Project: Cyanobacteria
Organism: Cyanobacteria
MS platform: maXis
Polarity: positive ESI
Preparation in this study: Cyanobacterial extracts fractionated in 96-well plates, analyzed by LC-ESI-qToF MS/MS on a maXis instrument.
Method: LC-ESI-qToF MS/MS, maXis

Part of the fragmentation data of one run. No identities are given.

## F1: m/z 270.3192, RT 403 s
113.1293 100.0
183.0054 49.4
191.1362 48.1
208.9711 55.7
229.2377 59.5
231.8488 69.6
245.0571 44.3
247.1709 45.6
254.2869 49.4

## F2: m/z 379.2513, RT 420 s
110.0379 6.6
141.0843 6.9
167.0761 6.8
179.0679 5.6
193.1201 9.9
195.0972 5.6
223.1586 5.4
235.1215 13.0
237.1492 5.5
238.1556 6.5
249.1432 6.5
261.1422 11.4
264.1308 6.8
277.1393 7.5
279.1548 100.0
279.1965 9.2
280.1563 13.4
281.1550 5.2
281.8734 5.4
321.2292 5.4
361.2505 6.1
377.2324 27.1

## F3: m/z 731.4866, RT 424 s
109.0599 3.8
110.0327 2.8
158.9551 2.9
181.1553 3.2
222.1608 2.9
279.1546 9.7
348.9492 2.8
367.8399 3.0
377.1047 3.2
377.2286 100.0
378.2316 28.4
379.2440 18.1
380.0750 2.9
380.2522 4.1
389.1107 3.1
394.1998 2.8
409.2141 3.8
495.2885 2.8
501.3309 3.2
545.3688 2.9
670.7809 2.9
729.3752 3.3

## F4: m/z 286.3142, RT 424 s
159.9804 13.8
220.9311 19.2
227.2011 12.6
253.1331 12.3
257.1771 12.0
261.9516 11.1
267.9840 13.5
268.8710 11.4
284.2964 15.3
284.3300 100.0

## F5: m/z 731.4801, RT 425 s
216.9231 5.2
226.9476 5.7
249.1498 5.1
261.1405 5.2
272.7062 6.3
279.1578 7.2
373.2223 5.4
374.1996 6.4
377.1623 5.2
377.2280 100.0
378.2299 14.7
379.2435 17.1
380.2430 15.1
380.2764 6.0
381.2590 5.8
393.2153 4.9
452.7755 5.2
575.1201 5.5
595.3127 9.6
595.9927 5.8
603.7973 6.1
667.0585 6.1

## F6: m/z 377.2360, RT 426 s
75.0412 9.5
111.8881 10.3
152.0826 11.3
154.0278 12.4
174.9357 11.1
185.1226 13.5
192.1062 9.7
221.1265 11.1
222.1191 10.8
223.1326 9.7
243.9401 9.5
248.1735 10.8
249.1455 21.6
257.2187 10.3
261.1447 15.9
262.0967 9.5
273.2292 10.5
277.1396 13.5
279.1576 100.0
280.1593 40.0
282.1641 11.9
337.1237 11.1

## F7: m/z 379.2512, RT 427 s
107.0057 7.8
109.0994 7.6
142.0174 7.6
163.0742 9.3
187.0260 8.1
191.0623 7.6
199.0633 8.3
207.1027 7.6
223.1283 17.6
249.1439 9.8
250.1530 7.4
253.1398 8.1
255.0497 7.9
261.1445 13.8
279.1569 61.7
280.1610 11.0
295.1486 7.9
333.8904 8.3
361.2848 8.1
377.2295 100.0
377.3081 7.6
379.2459 56.1

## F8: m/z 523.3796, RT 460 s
207.0909 5.3
214.1035 5.8
229.1083 5.8
253.1964 5.8
273.1771 100.0
274.1821 20.1
275.1879 5.0
276.1616 6.1
282.0636 5.1
289.1779 5.4
305.2100 5.1
314.1995 6.1
342.2186 6.7
371.3444 6.6
395.2868 5.0
397.2837 5.4
435.3455 7.4
479.0956 5.3
480.3947 5.1
502.3291 5.3
515.4165 6.1
521.2983 10.3

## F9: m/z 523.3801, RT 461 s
172.0939 2.6
175.0938 3.4
177.1673 3.2
193.2004 2.6
205.0712 2.9
253.0669 3.0
272.1941 3.7
273.1786 100.0
274.1816 15.2
275.2036 3.7
275.7454 2.5
295.3024 3.1
296.0622 2.5
328.7533 3.4
331.1756 2.8
453.3226 3.2
456.8679 3.0
458.2695 2.6
481.3232 2.6
517.3965 3.0
521.1581 2.8
521.3536 3.4

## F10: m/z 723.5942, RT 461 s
165.0909 9.9
267.1638 47.3
267.2111 13.0
283.1347 10.4
285.1719 51.2
286.1756 34.8
303.1814 50.7
306.1848 9.1
319.7897 9.5
321.1862 14.9
380.1799 10.6
383.1194 9.7
495.3726 100.0
496.3762 26.6
513.3771 18.8
513.4355 10.2
516.3666 9.7
521.0900 9.7
591.3637 11.7
605.2857 9.7
659.1666 8.9
721.4645 8.9

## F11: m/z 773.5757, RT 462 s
137.1313 4.4
144.1457 6.0
194.9944 4.2
226.9447 4.6
237.1554 6.2
267.1704 4.3
273.1785 100.0
273.2195 4.3
274.1827 19.4
275.1805 11.0
279.1567 4.3
287.1206 5.6
289.1578 5.9
301.1730 5.2
302.3382 4.2
509.3577 4.5
513.0883 4.6
519.2606 4.3
523.3679 9.7
543.2748 5.0
573.2990 4.3
771.4459 5.6

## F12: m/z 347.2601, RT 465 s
104.0512 27.5
109.0993 30.4
142.0172 29.0
208.1234 26.1
267.1577 44.9
285.1683 100.0
285.2046 33.3
286.1697 32.6
297.6840 34.8
300.1892 39.8
301.2073 26.1
303.1808 81.8
305.0746 30.4
331.0630 25.4
345.1929 26.8
345.2537 26.8

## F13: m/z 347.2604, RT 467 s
161.1254 37.8
199.0619 34.4
267.1571 100.0
279.0401 37.0
285.1738 52.1
303.1813 27.7
304.1992 32.8
307.1500 36.1
345.2151 46.2

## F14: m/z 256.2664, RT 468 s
97.0650 67.3
99.0437 83.6
109.1016 70.9
119.0848 74.5
130.1240 81.8
131.1272 72.7
133.0992 74.5
165.1685 100.0
169.1382 89.1
189.1658 92.7
212.1371 76.4
231.9253 90.9
235.9405 83.6
239.1461 70.9

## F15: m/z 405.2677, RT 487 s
199.0141 87.2
281.2253 89.4
283.1544 78.7
285.1709 85.1
291.1102 95.7
292.2625 78.7
360.8872 87.2
370.7885 100.0
403.2807 91.5

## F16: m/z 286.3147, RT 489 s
94.9122 12.6
111.1174 15.5
123.1125 12.9
125.1274 16.7
131.0064 11.7
149.9891 11.7
157.0714 15.8
164.9836 12.3
169.1900 12.3
207.2032 11.0
220.9379 17.7
225.2190 12.6
233.0693 11.0
243.2315 100.0
244.2396 24.0
245.2292 14.8
261.2403 16.1
265.2386 11.0
266.1891 12.3
282.2081 11.4
284.2954 14.5
284.3312 38.2

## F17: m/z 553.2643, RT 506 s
212.1661 85.4
220.9317 87.5
226.9522 93.7
249.1722 75.0
271.1021 75.0
317.8995 72.9
330.9081 93.7
352.8895 77.1
419.1761 72.9
443.1345 81.3
466.8088 87.5
478.0390 85.4
486.1366 97.9
505.1895 72.9
535.3994 85.4
550.6348 85.4
551.3837 100.0
551.4197 75.0

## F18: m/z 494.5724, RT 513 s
161.0854 5.6
207.0573 4.6
226.9498 9.0
242.2857 3.3
270.3128 2.8
288.9191 9.5
294.0730 4.9
309.1074 3.9
320.8555 4.6
324.8573 3.9
417.2705 3.9
429.8124 4.0
453.3192 4.0
455.2919 5.0
474.5078 4.4
491.3597 5.1
494.5679 100.0

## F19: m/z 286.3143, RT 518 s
94.9065 37.9
133.0327 38.8
186.0804 61.2
220.9376 30.1
229.9022 56.3
243.2327 40.8
257.2451 35.9
284.2930 100.0
284.3357 33.0

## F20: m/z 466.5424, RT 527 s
136.0544 66.2
191.1450 71.0
214.1069 61.3
242.2796 48.4
243.2880 56.5
262.9194 100.0
264.9273 59.7
267.9389 79.0
333.8324 56.5
353.2609 100.0
397.0404 83.9
419.0077 72.6
421.3209 71.0
424.1568 74.2
430.2616 75.8
463.2869 41.9
463.7730 92.0
464.2361 74.2

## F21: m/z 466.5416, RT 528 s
214.2492 64.1
242.2757 69.8
263.1193 71.7
295.1977 92.4
340.2043 73.6
354.2524 66.1
377.3212 100.0
396.1940 71.7
400.9423 86.8
413.8452 67.9
449.3985 67.9

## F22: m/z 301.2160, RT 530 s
103.0771 5.9
124.1171 6.4
131.1271 5.1
150.1329 5.0
168.1431 4.3
173.1138 4.9
173.1479 5.0
191.0157 5.0
191.8694 4.6
222.2322 4.6
233.0723 6.7
239.2398 9.9
240.2383 21.2
257.2444 26.7
258.2491 55.9
259.2500 20.8
264.2443 5.5
275.2637 7.3
276.2591 8.9
299.1603 6.0
301.2115 100.0

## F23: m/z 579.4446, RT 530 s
223.8701 12.7
229.0787 9.9
239.2322 11.5
246.0839 11.3
264.0891 12.4
301.1670 11.0
301.2084 100.0
302.2167 36.6
303.2147 10.1
335.1721 12.4
454.3066 10.7
486.3557 12.4
515.1331 10.4
577.2986 10.4
577.3514 7.9
577.5179 12.1

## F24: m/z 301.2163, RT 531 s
98.9705 7.0
123.1171 7.0
124.1151 7.3
126.1299 6.5
142.1316 6.7
160.1472 7.0
163.9909 7.3
170.2014 8.0
178.9791 6.5
188.1577 8.2
222.2326 8.9
228.0590 7.9
237.2296 7.2
239.2374 8.2
240.2393 47.1
257.2475 38.8
258.2490 100.0
259.2526 14.7
260.9904 6.5
275.2541 7.0
276.2607 22.7
277.2651 7.2

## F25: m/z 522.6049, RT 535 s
128.9530 100.0
142.0888 75.0
161.0325 71.2
185.8904 78.8
200.9512 73.1
207.1011 80.8
226.9392 77.0
242.7579 98.1
244.0900 69.2
245.1453 98.1
270.2738 67.3
271.3088 71.2
295.1902 80.8
311.1860 77.0
317.9352 84.6
342.2088 88.4
380.7786 77.0
390.3101 88.4
458.2611 98.1
478.1524 71.2
498.4752 94.2
504.0945 69.2

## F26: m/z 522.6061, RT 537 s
270.3094 86.4
271.3182 90.9
285.1445 86.4
288.9279 100.0
301.2044 100.0
340.2524 93.2
449.2808 93.2
507.3701 88.6

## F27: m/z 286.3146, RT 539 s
111.0792 11.5
111.1274 11.0
115.0557 9.7
134.0169 15.4
187.1051 10.2
220.9346 9.9
236.1361 11.5
268.3018 12.6
280.9389 11.0
283.7481 9.4
284.1607 10.5
284.2918 100.0

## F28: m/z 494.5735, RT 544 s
129.0683 30.9
226.9528 95.6
242.2892 28.7
247.1689 36.8
270.3178 27.2
271.3155 32.3
288.9221 100.0
298.9225 25.7
313.2118 30.1
339.1782 28.7
355.3669 30.9
381.2996 31.6
382.3080 26.5
429.1609 30.1
430.8490 27.9
436.2613 27.2
451.2666 27.2
451.8206 30.1
465.2497 29.4
488.6812 36.8
491.2664 26.5
492.5607 30.9

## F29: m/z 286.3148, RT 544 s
222.9007 8.0
268.3078 7.1
284.2962 22.2
286.3108 100.0

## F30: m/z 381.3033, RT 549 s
65.0706 21.3
109.1003 100.0
127.1096 36.2
145.9436 18.8
157.1063 19.3
185.1528 19.3
223.0519 19.3
225.8548 18.8
226.1451 27.0
239.2353 21.3
247.1529 19.3
249.1438 20.3
254.1608 20.8
283.1210 19.8
286.3120 20.3
297.7979 19.3
301.2260 21.7
313.2042 18.8
341.2408 25.6
378.2797 23.2
378.7841 21.7
379.2456 25.1

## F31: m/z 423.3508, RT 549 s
288.9220 48.4
310.8347 59.7
313.2065 61.3
331.2133 48.4
393.8408 67.7
405.3226 77.4
410.2944 100.0
421.1782 61.3
421.2436 69.4
421.3253 56.5

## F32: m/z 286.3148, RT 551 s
122.0832 45.3
159.1132 41.7
204.0065 41.7
220.9305 88.1
227.1306 42.9
238.9426 47.6
245.1416 58.4
268.3102 69.1
268.3363 46.5
284.1503 60.7
284.2892 100.0
284.3225 89.3

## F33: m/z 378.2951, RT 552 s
71.8939 53.6
82.0782 32.7
157.1005 64.6
159.1208 33.6
197.1347 53.6
201.1285 85.4
209.1297 33.6
223.1438 33.6
229.0694 33.6
250.1771 36.4
251.1770 38.2
315.1688 38.2
323.2156 52.7
331.2190 35.4
333.2578 35.4
334.2978 43.6
337.2372 32.7
347.7159 41.8
349.2988 49.1
363.3019 100.0
364.3022 38.2
378.2910 76.4

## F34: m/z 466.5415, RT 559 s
108.0771 60.3
158.9605 79.3
212.1170 77.6
214.2471 72.4
215.2562 100.0
242.2811 98.3
270.3180 55.2
286.9829 65.5
290.1374 72.4
315.2261 60.3
353.2612 67.2
397.2216 63.8

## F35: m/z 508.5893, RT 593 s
166.0903 80.3
173.0934 59.1
226.9446 63.7
254.2757 71.2
256.2975 51.5
267.2073 62.1
287.9924 68.2
308.8980 100.0
373.7089 57.6
417.3648 54.6
434.3600 53.0
439.1443 42.4
460.1797 62.1
463.3142 51.5
482.2443 56.1
499.8635 87.9
505.2802 63.7
506.3306 59.1
506.4665 66.7

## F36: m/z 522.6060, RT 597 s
166.0874 36.1
226.9497 26.4
247.1874 43.1
251.0198 27.8
268.3042 27.8
270.3142 100.0
271.3152 28.5
320.8612 38.9
345.7634 36.8
385.8792 28.5
388.8471 25.7
411.3717 36.1
453.3275 26.4
456.8430 31.3
475.7701 31.3
488.2717 37.5
488.3311 53.5
489.3365 30.6
506.2548 28.5
517.5530 27.1
519.5736 26.4
520.5766 65.3

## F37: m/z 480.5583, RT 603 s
167.0038 62.3
226.9443 88.6
256.2993 59.0
362.9202 63.9
420.8871 67.2
442.3290 72.2
447.0634 65.6
477.2906 55.7
478.2202 100.0
478.4988 68.9

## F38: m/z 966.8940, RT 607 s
158.9591 5.6
226.9490 9.6
250.8807 5.5
362.9219 7.3
363.9454 7.6
422.8770 6.3
488.9969 5.7
494.5649 100.0
495.2926 10.1
495.5677 32.7
496.3039 8.8
522.5951 9.0
523.6102 5.5
535.7948 5.5
618.8811 5.6
661.8112 5.6
696.8555 5.7
728.7738 6.4
732.4105 6.3
773.6368 5.6
805.1857 6.6
879.7950 5.6

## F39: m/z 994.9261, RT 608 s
226.9494 11.4
242.9218 8.5
243.9465 7.4
286.9925 6.8
366.1129 7.0
371.1724 6.6
388.8609 10.2
430.9112 14.0
456.8369 12.2
477.4250 10.3
478.8220 7.2
494.5538 7.4
520.5798 7.0
522.5960 100.0
523.5991 68.7
524.5959 11.4
580.2635 6.6
694.9285 7.0
758.7894 6.5
811.5235 6.8
931.2311 8.1
932.5070 8.1

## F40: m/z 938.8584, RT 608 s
226.9464 25.3
242.9435 10.8
306.1814 6.7
354.8822 9.3
361.2356 8.0
464.3089 7.1
466.0904 6.7
466.5324 100.0
467.2857 7.4
467.5353 38.9
468.2155 9.9
468.5394 13.4
495.3331 7.1
523.6113 6.7
549.3504 9.5
576.5013 6.9
627.1576 8.8
668.7776 8.0
706.3077 8.0
833.2867 7.3
868.4439 8.9
872.8308 7.1

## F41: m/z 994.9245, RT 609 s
158.9604 5.0
166.1285 6.5
223.1294 5.7
226.9502 7.2
270.9711 6.2
352.3190 7.1
369.1626 5.2
378.8855 5.5
472.9785 7.1
495.3037 5.2
516.8153 5.1
518.5724 7.9
522.5945 100.0
523.5989 38.3
524.6055 18.6
569.3770 5.2
593.8052 5.5
633.7752 5.2
795.8166 6.2
813.7545 5.1
828.7094 5.2
859.1910 5.5

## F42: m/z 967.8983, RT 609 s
68.0222 4.9
158.9655 5.6
200.9539 7.0
226.9507 9.1
256.2499 4.3
352.8983 4.3
419.3138 4.8
494.5629 100.0
495.0991 4.8
495.2961 24.1
495.3844 4.6
495.5686 41.9
496.3035 11.9
496.5727 8.1
569.3751 5.0
696.8302 4.4
745.8036 4.9
834.8399 4.6
846.7690 4.9
888.1874 5.0
919.1670 5.4
967.8856 7.6

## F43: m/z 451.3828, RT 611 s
226.9506 100.0
239.1458 42.4
256.2144 57.6
327.7724 53.3
341.2368 41.3
381.2928 63.1
382.2977 41.3
388.0202 38.0
413.2637 46.8
413.4770 43.5
416.3595 41.3
435.3253 43.5
448.3697 38.0

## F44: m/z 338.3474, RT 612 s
97.1001 28.2
111.1189 21.5
114.0905 39.6
144.9761 19.8
151.1475 24.3
153.1228 38.4
154.1317 29.4
184.1681 23.7
212.1974 21.5
223.1914 21.5
240.2304 36.7
251.2307 27.7
268.2625 19.2
296.2917 24.3
303.3074 20.9
304.3084 24.3
321.3142 100.0
322.3161 16.4
322.7614 27.7
336.2293 22.6
336.3257 22.0

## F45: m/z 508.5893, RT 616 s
105.1179 40.1
256.2686 27.0
256.2954 19.7
306.8893 100.0
371.8246 31.4
372.1740 32.1
439.1420 21.9
449.7870 27.0
458.8527 27.0
489.8380 33.6
505.3053 37.2
506.3707 32.8
506.5652 32.8

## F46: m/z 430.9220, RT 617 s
107.0862 6.5
158.9626 12.9
174.9546 4.7
176.8023 7.6
226.9493 100.0
227.9511 10.7
242.8478 5.3
294.9422 6.9
297.1048 5.1
318.8728 5.1
360.3166 4.8
362.9178 5.7
401.2381 4.8
428.3047 4.8
429.3174 5.3

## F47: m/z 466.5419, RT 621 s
214.2454 35.5
215.2500 40.9
226.9463 46.2
242.2832 100.0
269.1359 40.9
270.3126 38.7
329.2350 33.3
350.8183 38.7
362.9286 37.6
367.2830 39.8
430.9183 45.2
463.4130 41.9

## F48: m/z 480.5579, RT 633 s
148.0669 83.4
158.9575 97.9
200.9562 72.9
242.2892 83.4
250.1180 85.4
256.2964 87.5
257.3016 79.2
284.8382 72.9
417.9647 72.9
447.0551 81.3
451.2479 72.9
478.5450 100.0

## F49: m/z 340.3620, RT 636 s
135.0002 33.0
181.1770 46.8
298.3202 35.8
333.6907 45.9
338.3395 100.0

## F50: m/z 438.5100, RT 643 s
185.8901 67.3
213.2428 82.8
214.2463 77.6
242.2817 75.9
270.3126 69.0
302.7365 63.8
327.9817 75.9
347.8016 62.1
371.0844 63.8
373.1654 72.4
376.1086 98.3
388.0518 72.4
399.0042 86.2
409.2588 63.8
435.3423 100.0

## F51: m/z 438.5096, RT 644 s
130.0560 40.0
214.2482 100.0
223.1205 40.0
301.1758 46.3
302.1727 42.1
306.9138 38.9
346.7969 34.7
367.1845 38.9
368.9295 40.0
369.1474 48.4
369.1971 37.9
371.1545 32.6
373.1620 36.8
374.2317 47.4
396.2979 38.9
433.4720 43.2

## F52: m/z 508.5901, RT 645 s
95.0868 33.9
175.9589 33.9
200.1984 29.1
226.9486 42.5
256.2975 100.0
270.3218 37.8
306.8930 92.1
318.0023 31.5
323.7709 28.3
326.8546 27.6
414.3237 30.7
439.1379 29.1
441.3206 35.4
442.8666 29.1
444.8664 33.9
469.3535 35.4
470.2163 49.6
478.2999 28.3
479.2013 33.9
504.9120 29.9
505.5025 29.1
506.3710 34.6

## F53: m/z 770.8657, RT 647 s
158.9631 21.0
195.0222 8.1
226.9510 100.0
228.9519 10.6
238.9149 9.6
242.9216 8.6
245.9868 8.1
263.1257 10.8
294.9412 8.8
307.1467 10.4
353.2589 8.3
362.9224 15.3
430.9137 26.1
442.3045 9.4
455.2356 8.8
459.3214 9.2
498.8979 29.9
566.8879 31.6
567.9147 8.3
634.8777 17.3
702.8605 10.8
768.4910 8.3

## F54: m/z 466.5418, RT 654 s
123.0410 35.4
158.9617 63.8
214.2454 29.2
226.9453 100.0
227.9553 35.4
230.9003 27.7
240.2630 32.3
252.8713 36.9
262.8629 33.1
264.9289 30.0
294.9485 29.2
332.8165 28.5
350.8013 31.5
353.2509 30.0
357.1408 27.7
362.9036 30.8
419.0051 33.1
425.3314 30.0
463.3031 33.8
463.7702 38.5
464.5052 29.2

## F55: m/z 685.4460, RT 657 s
226.9494 36.7
262.1366 7.1
270.0943 8.8
326.8698 10.5
358.2659 8.8
362.9298 6.7
362.9715 6.7
371.3003 9.1
412.8636 7.1
430.9294 7.6
434.8910 11.5
456.8441 6.9
456.9675 6.7
493.2595 7.1
495.5740 7.1
520.6287 8.1
570.8620 6.9
618.7545 7.4
619.5486 7.9
634.8592 7.7
683.5400 8.6
685.4373 100.0

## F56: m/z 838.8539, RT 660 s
158.9649 18.4
223.1164 12.1
226.9496 100.0
227.9469 10.5
229.8436 9.0
242.9272 9.4
294.9381 8.3
362.9241 37.1
369.2029 11.4
403.3199 8.1
430.9108 27.6
462.9873 8.1
482.9973 9.4
498.8957 9.0
566.8819 29.2
567.8843 8.6
632.1047 8.6
634.8698 18.0
702.4968 12.1
702.8580 26.8
769.7970 9.2
770.8414 15.6

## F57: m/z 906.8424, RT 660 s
158.9628 17.0
226.9482 100.0
294.9413 7.2
362.9239 31.6
386.1433 7.5
413.1034 8.4
430.9072 18.4
494.5636 17.2
498.9000 10.2
503.1538 7.2
521.2474 13.2
522.5797 8.1
566.8727 15.8
573.1590 8.9
634.8757 60.4
635.8853 8.2
661.2853 11.4
662.2955 9.1
702.8653 17.9
770.8491 11.2
771.8729 9.6
838.8555 19.1

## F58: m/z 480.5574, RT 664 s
93.8891 33.3
117.0646 29.4
174.9358 33.3
215.2557 37.3
226.9470 92.1
242.2737 33.3
243.2847 38.1
252.8706 36.5
254.2793 22.2
256.2939 32.5
270.2077 33.3
272.3188 27.8
325.7324 30.9
351.1834 27.8
398.9798 28.6
438.4952 38.1
440.1472 34.1
441.2967 100.0
442.3052 52.4
462.4919 38.9

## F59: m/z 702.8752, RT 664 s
158.9630 17.8
159.9730 9.5
214.1271 10.0
226.9507 88.1
228.9549 12.3
294.9352 14.4
321.8716 8.5
359.8635 10.4
362.9245 28.2
363.9197 11.7
430.8311 11.0
430.9115 100.0
431.9183 18.2
494.5619 8.5
494.6641 8.9
498.8915 21.4
499.8988 10.8
545.7267 8.9
566.8918 24.6
567.8884 8.7
660.8281 8.5
676.1215 9.1

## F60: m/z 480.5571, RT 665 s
158.9657 39.5
175.2050 32.1
184.8959 54.2
228.2335 38.5
228.2846 33.0
242.2838 32.1
256.2991 40.4
276.9340 41.3
441.2908 100.0
442.2976 32.1
446.7835 39.5
466.5386 33.0
478.4879 40.4

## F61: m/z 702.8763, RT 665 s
90.9771 8.2
158.9636 35.9
200.9513 7.3
216.9241 8.7
226.9504 83.1
276.1562 6.9
288.1172 7.7
294.9359 11.6
362.9214 40.7
363.9396 8.5
418.1251 8.7
430.9117 100.0
431.9161 11.6
432.9089 7.1
458.3253 6.4
480.5538 8.7
498.9005 17.4
566.8824 28.8
634.8779 6.2
658.5043 8.7
700.7349 6.2
702.8664 5.7

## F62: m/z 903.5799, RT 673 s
158.9674 19.0
226.9496 100.0
227.9506 9.1
294.9398 10.8
430.9118 18.1
459.2413 9.5
481.5529 11.7
498.8990 11.7
518.2597 10.4
547.1609 11.4
547.2643 9.3
561.2515 16.0
622.2812 9.3
623.2864 25.5
634.8787 24.4
660.3284 9.7
661.2971 21.2
702.8625 31.7
703.8480 11.0
770.8441 35.4
838.8363 10.4
900.6994 9.5

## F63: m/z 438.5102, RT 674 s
212.2385 55.7
214.2497 50.6
232.8992 93.7
242.2834 100.0
243.2851 44.3
253.8816 48.1
259.9910 55.7
301.1764 57.0
315.1622 44.3
321.8578 44.3
326.2432 46.9
396.4283 48.1
413.2468 50.6
433.8258 60.8
436.2066 55.7
436.4519 55.7
436.8886 54.5
